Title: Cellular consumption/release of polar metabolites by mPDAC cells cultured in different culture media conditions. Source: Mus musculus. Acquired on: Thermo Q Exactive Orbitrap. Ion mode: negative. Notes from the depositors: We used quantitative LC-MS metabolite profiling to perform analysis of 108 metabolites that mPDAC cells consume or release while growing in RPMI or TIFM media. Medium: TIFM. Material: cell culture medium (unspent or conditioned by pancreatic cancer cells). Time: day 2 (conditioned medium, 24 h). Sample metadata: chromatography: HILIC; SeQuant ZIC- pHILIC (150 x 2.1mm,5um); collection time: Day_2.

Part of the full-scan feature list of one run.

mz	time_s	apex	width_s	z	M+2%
79.958	597	5.3e5	9	-	-
127.012	598	1.4e7	11	-	-
249.024	598	2.3e6	13	1	9
252.028	598	1.0e6	13	-	-
125.008	598	3.4e5	15	-	-
112.053	599	8.0e5	31	-	-
129.008	599	7.3e5	17	-	-
124.004	599	4.1e5	17	-	-
84.010	600	3.4e6	15	-	-
135.061	600	4.5e5	14	-	-
131.047	601	2.8e6	14	1	-
104.000	602	1.3e6	5	-	-
195.082	606	5.7e6	12	-	-
188.058	606	4.0e6	11	1	1
84.010	607	3.4e6	39	-	-
167.067	607	1.1e6	12	-	-
76.971	607	3.3e5	7	-	-
298.974	607	3.0e5	15	1	8
297.975	610	3.2e6	14	-	-
300.979	610	8.9e5	13	-	-
95.981	610	5.5e5	101	-	-
299.971	610	3.2e5	15	-	-
235.956	611	4.4e5	13	-	-
76.032	612	6.2e5	4	-	-
375.953	612	4.2e5	13	1	-
232.927	612	3.6e5	12	-	-
172.959	613	3.4e6	12	-	-
146.047	613	6.3e5	5	-	-
107.046	614	5.8e6	5	-	-
104.036	614	5.1e6	5	-	-
208.936	614	1.1e6	12	-	-
210.933	614	4.2e5	13	-	-
237.126	614	3.2e5	26	-	-
173.959	614	3.2e5	12	1	5
74.025	615	4.6e6	4	-	-
281.013	615	1.6e6	7	-	-
104.000	615	1.5e6	22	-	-
278.003	615	1.1e6	7	-	-
76.971	615	3.6e5	22	-	-
94.981	617	1.3e7	20	-	-
107.046	617	8.4e6	6	-	-
318.107	618	5.9e5	12	-	-
96.971	619	3.7e6	51	-	-
320.014	619	1.1e6	8	-	-
325.031	619	4.7e5	8	-	-
74.025	620	9.5e6	12	1	-
110.986	620	2.2e6	7	-	-
188.964	620	3.9e5	8	-	-
78.960	620	3.8e5	7	-	-
76.032	621	8.4e6	7	-	-
146.040	621	6.2e5	9	-	-
146.052	621	5.2e5	14	-	-
147.044	621	2.7e5	14	-	-
258.040	623	5.4e5	8	-	-
102.057	623	3.9e5	24	-	-
146.047	624	9.3e7	11	1	1
151.064	624	4.3e7	14	1	1
174.042	624	2.1e7	13	1	1
128.036	624	3.6e6	18	1	-
244.061	624	1.5e6	12	1	-
150.061	624	1.3e6	14	-	-
130.052	624	4.1e5	12	-	-
180.992	625	3.7e5	12	-	-
293.101	625	3.4e5	12	1	-
168.029	625	2.8e5	15	-	-
298.118	626	3.6e5	11	-	-
76.032	627	3.0e6	7	-	-
194.050	627	2.8e6	13	-	-
133.053	627	1.3e6	18	-	-
146.031	627	2.7e5	11	-	-
174.090	628	1.7e6	13	1	-
180.110	628	4.5e5	13	-	-
131.084	628	4.4e5	13	-	-
300.051	628	3.9e5	25	1	-
152.048	631	6.5e6	12	-	-
104.000	632	1.3e6	7	-	-
94.981	634	1.3e7	12	-	-
191.021	634	4.3e5	35	-	-
160.063	634	4.3e5	12	1	-
138.049	635	3.4e5	17	-	-
136.045	638	4.8e7	15	-	-
132.031	639	3.9e7	15	1	1
135.041	639	1.1e6	14	-	-
291.065	639	3.3e5	11	-	-
120.030	640	3.4e5	12	-	-
136.039	640	3.2e5	13	-	-
136.049	640	2.8e5	13	-	-
121.034	641	1.1e7	12	-	-
76.040	641	1.1e6	7	-	-
94.981	643	1.3e7	5	1	-
310.011	643	5.7e5	20	-	-
305.998	643	5.0e5	18	-	-
129.020	645	1.1e7	13	1	1
84.010	645	3.2e6	17	-	-
104.000	645	1.3e6	17	-	-
76.040	645	8.6e5	6	-	-
85.030	646	8.9e5	11	1	-
94.981	648	1.3e7	8	-	-
181.046	648	8.8e6	12	1	1
175.026	648	2.1e6	9	1	2
